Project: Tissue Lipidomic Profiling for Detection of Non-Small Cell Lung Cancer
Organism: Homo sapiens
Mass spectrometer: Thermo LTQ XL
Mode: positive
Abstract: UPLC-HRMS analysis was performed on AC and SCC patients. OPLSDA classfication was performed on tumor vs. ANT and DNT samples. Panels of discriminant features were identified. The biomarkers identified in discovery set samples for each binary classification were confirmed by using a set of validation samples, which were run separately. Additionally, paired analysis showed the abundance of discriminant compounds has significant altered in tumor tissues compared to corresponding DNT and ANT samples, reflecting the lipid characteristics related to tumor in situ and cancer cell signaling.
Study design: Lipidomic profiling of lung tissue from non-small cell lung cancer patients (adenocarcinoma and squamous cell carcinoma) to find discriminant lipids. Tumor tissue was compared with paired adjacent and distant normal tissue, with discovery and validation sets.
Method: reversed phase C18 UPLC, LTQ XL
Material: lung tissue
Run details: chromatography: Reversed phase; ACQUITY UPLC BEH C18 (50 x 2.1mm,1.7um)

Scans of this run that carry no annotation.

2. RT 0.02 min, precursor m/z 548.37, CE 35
strong (>30%): 144.1203 179.8363 197.2458 199.1116 204.0035 279.1337 283.7551 292.8223 311.8603 312.0357 394.8110 442.7422 469.0597
medium (5-30%): 142.1805 206.1663 382.7911

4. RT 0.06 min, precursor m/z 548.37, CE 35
strong (>30%): 197.2506 199.1139 283.7549 313.9806 359.7787
medium (5-30%): 150.8826 179.9648 236.7345 393.1859 399.0263 404.6578 463.5161 490.2553 529.6197

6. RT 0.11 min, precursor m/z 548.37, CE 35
strong (>30%): 148.1374 197.2516 199.1202 199.2271 266.9302 283.7549 294.1961 399.2357 424.0764 441.4186 442.7219
medium (5-30%): 226.1437 289.9455 296.9457 302.7392 341.6924 362.7212 395.4688

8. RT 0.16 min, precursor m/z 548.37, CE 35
strong (>30%): 197.2461 199.1178 219.9512 236.8717 283.7551 429.2291 442.7422 482.2709 525.8905
medium (5-30%): 223.9384 297.9675 326.8015 329.0948 335.1623 358.1882 482.8269

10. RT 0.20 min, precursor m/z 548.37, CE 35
strong (>30%): 149.0200 197.2536 199.1175 232.9697 233.0892 283.7548 322.8345 386.8247 429.2186 467.1919 538.2440
medium (5-30%): 148.0070

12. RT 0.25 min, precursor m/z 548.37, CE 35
strong (>30%): 168.1594 197.2501 199.1150 283.7555 285.1277 429.2177 442.7413
medium (5-30%): 142.8505 177.8783 180.1375 201.8348 203.0583 238.1502 259.8358 331.9217 426.0871 523.5913

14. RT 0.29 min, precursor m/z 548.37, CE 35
strong (>30%): 148.1748 197.2524 199.1086 199.1158 283.7545 429.2032 442.6878
medium (5-30%): 147.1174 199.0739 224.7415 265.2789 281.3456

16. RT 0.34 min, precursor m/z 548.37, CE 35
strong (>30%): 197.2438 199.1140 204.9546 283.7543 442.7090
medium (5-30%): 149.9342 167.1249 189.2065 244.0481 263.1185 283.0591 286.8792 300.1715 305.2921 327.7962 346.8365 405.9904 508.8245

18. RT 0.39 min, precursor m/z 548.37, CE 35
strong (>30%): 144.0356 148.8918 154.1608 193.1968 197.2471 199.1172 206.8414 240.1366 243.3017 254.7800 277.8297 283.7540 429.2039 482.7294 503.1687
medium (5-30%): 169.1157 417.2082 423.8139

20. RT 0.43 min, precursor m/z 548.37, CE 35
strong (>30%): 197.2500 199.1132 283.7535 293.7229 380.7493 413.7761 429.1982
medium (5-30%): 266.2794 279.7936 279.9709 311.3638 384.4418 437.7709 503.1981 522.8705

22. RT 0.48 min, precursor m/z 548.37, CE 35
strong (>30%): 191.9807 197.2503 199.1077 206.1211 207.0886 213.2412 283.7561 290.3136 374.9901 429.1996 462.3915 491.9469 500.0590 510.0076 523.8247
medium (5-30%): 172.0351 173.0892 442.7256

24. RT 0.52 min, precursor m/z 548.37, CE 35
strong (>30%): 144.9511 199.1165 275.2449 279.7827 283.7561 349.6732 369.7982 407.7272 445.1856 458.7375 486.3784 526.2858

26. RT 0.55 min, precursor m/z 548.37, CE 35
strong (>30%): 199.1136 209.1729 211.2191 238.9411 283.7554 302.7541 389.9241 426.8321 429.1981 490.1728 531.2990 542.2598

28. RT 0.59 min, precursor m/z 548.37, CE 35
strong (>30%): 197.2524 199.1138 227.8129 283.7549 469.0712
medium (5-30%): 147.1646 148.0979 150.0397 150.9428 160.8020 167.9892 171.9197 281.1995 349.8317 469.4779 517.1049

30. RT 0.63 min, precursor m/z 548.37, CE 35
strong (>30%): 197.2512 199.1126 283.7549 497.9600
medium (5-30%): 218.0125 220.8450 223.2440 241.7265 268.8367 286.1392 288.2917 309.9566 441.9864 453.8020 484.9383

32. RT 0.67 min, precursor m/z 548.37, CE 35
strong (>30%): 159.9310 183.0899 197.2508 199.1115 283.7552 287.1859 394.8524 469.0669 531.3083 533.6136
medium (5-30%): 189.0774 206.2488 351.9858

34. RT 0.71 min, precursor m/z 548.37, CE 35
strong (>30%): 197.2499 199.1079 283.7554 323.6722 429.1894
medium (5-30%): 202.2404 206.1815 213.1799 247.0682 274.1428 342.1559 344.3536 347.6922 376.0962 397.9542 401.3004 418.3707 480.0131

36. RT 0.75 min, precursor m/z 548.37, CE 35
strong (>30%): 162.1755 174.1620 197.2509 199.1163 210.0605 213.8114 275.7773 283.7548 341.8358 429.1802 465.6619 472.9555 487.7039
medium (5-30%): 404.7054

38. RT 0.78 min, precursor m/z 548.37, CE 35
strong (>30%): 197.2511 199.1190 283.7552 429.1853
medium (5-30%): 159.8463 171.8446 178.9406 190.1152 226.0529 279.3310 283.8468 283.9509 326.0157 327.0754 508.5119 511.2174 531.3523

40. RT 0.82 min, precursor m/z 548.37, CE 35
strong (>30%): 197.2453 197.2533 199.1124 203.9143 237.1229 283.7558 311.3635 336.9840 347.0581 385.4174 386.3109 422.8900 423.3960 429.1838 462.0998 465.8926 504.0582
medium (5-30%): 248.7199

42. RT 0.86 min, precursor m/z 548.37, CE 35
strong (>30%): 153.9933 157.1817 197.2526 199.1147 222.8477 283.7552 442.7264 473.3838
medium (5-30%): 150.9313 202.8067 204.8420 287.9110 328.0614 332.3235 339.3762 374.9897 392.3907 513.7122

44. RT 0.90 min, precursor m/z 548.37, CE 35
strong (>30%): 146.8715 197.2486 199.1149 223.2206 283.7549 442.7513
medium (5-30%): 161.0474 234.0513 235.0064 329.0116 349.9667 408.8550 413.3009 489.1067 489.1554

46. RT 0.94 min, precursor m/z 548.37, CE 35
strong (>30%): 143.0667 151.1757 184.0749 197.2449 199.1041 199.1142 241.8905 283.7555 429.1801 520.8040 531.3774
medium (5-30%): 203.2418 264.9044 280.1148 305.7194 314.2909 337.6905 488.8367

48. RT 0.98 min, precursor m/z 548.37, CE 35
strong (>30%): 184.0738 197.2517 199.1137 283.7549 400.2556 442.7174
medium (5-30%): 145.1878 202.0188 205.1183 237.7924 254.7301 258.8278 259.8134 292.1155 301.0341 397.9160 416.4240 530.3503

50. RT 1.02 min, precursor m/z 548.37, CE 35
strong (>30%): 167.8594 197.2461 199.1139 226.8984 236.8859 283.7563 544.9799
medium (5-30%): 159.9765 199.1260 230.2069 411.8394 457.1593 483.7075

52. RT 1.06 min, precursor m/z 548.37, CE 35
strong (>30%): 197.2480 197.8956 199.1105 244.2508 278.1520 283.7551 373.7371 413.8276 442.7098 454.0484 509.2678
medium (5-30%): 162.1712 237.9649 289.8918 300.2975 310.7924 317.7085 439.7020

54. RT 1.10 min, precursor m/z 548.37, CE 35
strong (>30%): 155.0777 177.1265 183.1963 195.9673 197.2487 199.1104 210.9533 212.7630 228.9377 277.2681 283.7546 354.1053 442.2694 474.2960 490.0750 545.4625

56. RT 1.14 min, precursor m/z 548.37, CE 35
strong (>30%): 149.0518 161.1796 184.0738 197.2533 199.1048 199.1132 283.7544 339.0510 354.6643 374.2649 378.7221 475.5535 530.3622
medium (5-30%): 175.0157 249.9041 278.7122 287.8632 490.5331

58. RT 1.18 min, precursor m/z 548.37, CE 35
strong (>30%): 184.0744 197.2480 530.3619
medium (5-30%): 199.1109 212.9048 283.7555 314.9868 377.1204 442.7368 450.4753 473.7132

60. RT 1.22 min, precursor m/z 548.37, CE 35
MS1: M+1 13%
strong (>30%): 530.3629
medium (5-30%): 157.1713 161.0594 163.8265 170.9408 184.0746 197.2502 199.1141 224.7463 225.8913 283.7544 283.8558 294.1941 297.0609 326.0104 366.0443 374.1741 529.4996

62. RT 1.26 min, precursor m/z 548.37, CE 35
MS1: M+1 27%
strong (>30%): 530.3622
medium (5-30%): 184.0740 197.2529 199.1099 230.2896 258.9774 283.7551 284.1408 347.2665 355.0655 410.2690 419.3167 475.9620
weak (<5%): 161.0377 190.2414 245.2179 290.2814 535.7525

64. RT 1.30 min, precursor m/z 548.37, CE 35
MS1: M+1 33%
strong (>30%): 530.3619
medium (5-30%): 156.8796 182.7806 184.0744 190.1678 197.2520 199.1145 211.0084 239.8218 267.2983 275.1552 277.0857 283.7552 300.1391 349.7464 363.3471 442.7628 545.2984

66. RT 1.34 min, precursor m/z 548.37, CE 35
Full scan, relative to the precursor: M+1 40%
strong (>30%): 197.2508 283.7556 530.3631
medium (5-30%): 158.9372 178.0488 179.1291 197.1705 199.1135 240.0640 251.0372 267.1900 269.2149 281.2345 402.1935 411.3122 420.1458 420.7820 429.1969

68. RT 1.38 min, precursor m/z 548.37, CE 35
strong (>30%): 197.2483 199.1147 225.8920 283.1263 283.7550 443.2565 461.2625 470.9155 530.3607
medium (5-30%): 153.9818 201.1043 222.2438 228.9153 251.8941 442.0706 476.8080

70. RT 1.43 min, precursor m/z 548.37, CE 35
strong (>30%): 197.2495 199.1023 199.1102 283.7556 302.1520 370.4232 400.3413 443.2560 443.2881 525.0844 530.3647
medium (5-30%): 166.0716 188.2079 196.0759 273.2690 281.3390 301.0001 359.3661

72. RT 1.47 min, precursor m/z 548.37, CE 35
strong (>30%): 141.9455 197.2482 199.1148 283.7555 443.2526 461.2647
medium (5-30%): 211.2190 234.1856 285.2867 289.3040 304.3627 308.3121 377.4180 446.9467

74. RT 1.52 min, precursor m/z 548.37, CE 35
strong (>30%): 197.2480 199.1086 201.1664 240.1772 283.7542 322.1536 367.6812 429.1834 442.7263 443.2545 528.1392
medium (5-30%): 147.0858 189.9782 213.1356 219.9191 233.1822 377.7541 545.1161

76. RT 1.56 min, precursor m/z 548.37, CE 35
strong (>30%): 197.2521 199.1141 283.7544 442.7261
medium (5-30%): 149.0500 163.1751 178.1664 201.9345 257.0940 350.1537 364.9767 409.7001 509.0141 517.6251

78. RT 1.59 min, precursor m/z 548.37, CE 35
strong (>30%): 180.8512 197.2513 199.1032 199.1154 275.7336 283.7546 283.8535 289.7690 315.7136 345.3656 370.4228 375.3875 396.0108 429.1896 436.4697 465.7177
medium (5-30%): 165.2101 393.4787

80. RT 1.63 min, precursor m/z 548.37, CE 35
strong (>30%): 197.2506 199.1086 283.7567 296.7566 325.0015
medium (5-30%): 172.8735 205.8984 293.1363 299.8177 332.9249 338.6565 343.1974 349.0946 349.2557 483.2580

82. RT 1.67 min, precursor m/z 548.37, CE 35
strong (>30%): 197.2477 199.1127 203.0800 225.8214 231.0778 240.7688 244.1862 283.7538 297.9930 346.0427 447.7336 496.5327
medium (5-30%): 308.8339 351.2913

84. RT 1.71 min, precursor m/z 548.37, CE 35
strong (>30%): 173.1179 197.2514 199.1148 207.7961 213.0270 220.2686 222.7758 280.8047 283.7550 301.8346 347.9611 355.2150 388.8027 429.1899 430.4680 442.7247 475.7591 528.9020

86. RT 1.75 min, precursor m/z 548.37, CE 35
strong (>30%): 194.8929 197.2527 199.1161 283.7549 429.1859
medium (5-30%): 159.8378 195.8103 235.0201 279.7264 299.1662 341.3081 354.9617 357.7090 437.8678

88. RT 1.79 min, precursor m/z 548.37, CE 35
strong (>30%): 146.9451 148.8509 163.9572 197.2452 199.1114 213.0341 274.8163 279.3094 281.2079 283.7556 291.8543 352.1091 382.9424 429.1851 458.8697 521.4516

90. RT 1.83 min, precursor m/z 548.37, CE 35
strong (>30%): 146.0390 163.0847 187.0510 197.1702 197.2510 199.1123 270.1188 283.2154 283.7571 315.8731 335.6918 361.0494 421.1907 429.1878 442.6936

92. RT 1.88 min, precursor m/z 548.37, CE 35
strong (>30%): 155.9239 197.2471 199.1100 231.7728 283.7553 390.4769 471.9095 526.3289
medium (5-30%): 236.8219 282.1138 408.4405

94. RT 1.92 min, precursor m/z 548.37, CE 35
strong (>30%): 197.2462 199.1160 256.2647 283.7545 326.8723 360.8495 417.7318 429.1941 466.0635
medium (5-30%): 196.9509 294.9845 339.4032 415.2625

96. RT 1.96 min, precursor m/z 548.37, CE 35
strong (>30%): 164.8547 197.2514 199.1123 209.0699 243.2277 256.2648 257.2676 278.9599 283.7546 419.1276 429.2019
medium (5-30%): 177.2306 199.8148 324.8062 348.9701 469.1464

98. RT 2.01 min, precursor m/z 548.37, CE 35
strong (>30%): 153.1884 160.1500 179.1034 197.2460 199.1149 224.9239 280.2569 282.2394 283.7548 308.7408 429.1894 496.5553 524.8496 545.6896
medium (5-30%): 285.2740

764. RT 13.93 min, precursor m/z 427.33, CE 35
strong (>30%): 111.0606 134.1226 178.0039 197.2504 199.1105 239.0437 244.9482 283.7554 289.0868 335.6504 345.0288
medium (5-30%): 130.9251 140.0772 178.8669 178.8697 181.9043 385.0514 424.8215

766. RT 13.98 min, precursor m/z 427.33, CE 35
strong (>30%): 119.1095 196.8715 197.2525 199.1040 283.7550
medium (5-30%): 126.9962 144.0176 147.9238 149.1788 187.2416 204.9209 234.0533 246.7381

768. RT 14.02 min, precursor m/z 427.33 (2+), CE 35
strong (>30%): 114.0725 129.2083 141.3592 151.6937 164.5265 167.3897 197.1750 197.2544 199.1035 217.2400 233.1707 273.5057 283.2603 283.7551 295.8975 334.9562 392.1702 442.6525

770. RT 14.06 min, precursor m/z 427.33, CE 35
strong (>30%): 109.0862 119.9857 151.1410 157.1090 197.2546 199.1045 208.9677 229.2352 283.7543 289.2966 339.3347
medium (5-30%): 145.9292 154.1072

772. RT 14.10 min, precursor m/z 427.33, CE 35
strong (>30%): 197.2535 199.1047 200.2119 203.0848 263.8200 283.7557 297.0363 317.8473 328.3388 342.3645 403.2595

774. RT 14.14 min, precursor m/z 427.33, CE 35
strong (>30%): 197.2511 199.1061 230.7690 258.1871 263.2894 283.7554 326.2465
medium (5-30%): 152.8967

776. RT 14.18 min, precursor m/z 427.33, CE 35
strong (>30%): 143.8118 197.2530 199.1001 283.7556
medium (5-30%): 184.9559 217.9123 308.0754 313.1114 372.7599

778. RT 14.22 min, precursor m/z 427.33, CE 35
strong (>30%): 133.1122 197.2441 199.1057 283.7552 343.9168 402.7209
medium (5-30%): 161.8515 179.9386 194.0208 206.2623 220.1952 227.8541 285.8689 336.2870

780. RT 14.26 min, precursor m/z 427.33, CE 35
strong (>30%): 111.1138 113.0025 136.9114 137.8208 181.0210 186.0886 188.9312 197.2465 202.8021 204.0394 258.1611 281.7896 283.7553 333.8801
medium (5-30%): 136.0862 150.0294 174.0747 230.2018

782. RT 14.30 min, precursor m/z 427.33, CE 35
strong (>30%): 178.0468 197.2481 199.1009 283.7546 347.2712 422.9644
medium (5-30%): 122.8951 152.1706 225.8633 246.1250 249.0833 271.1220 281.9082 311.7587 313.7169 372.7396 393.1949 418.8287

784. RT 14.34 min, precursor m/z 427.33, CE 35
strong (>30%): 144.8537 158.8699 197.2534 199.1022 220.8313 283.7555 390.1375
medium (5-30%): 160.1534 194.8932 200.1779 200.2390 360.1535 387.0122
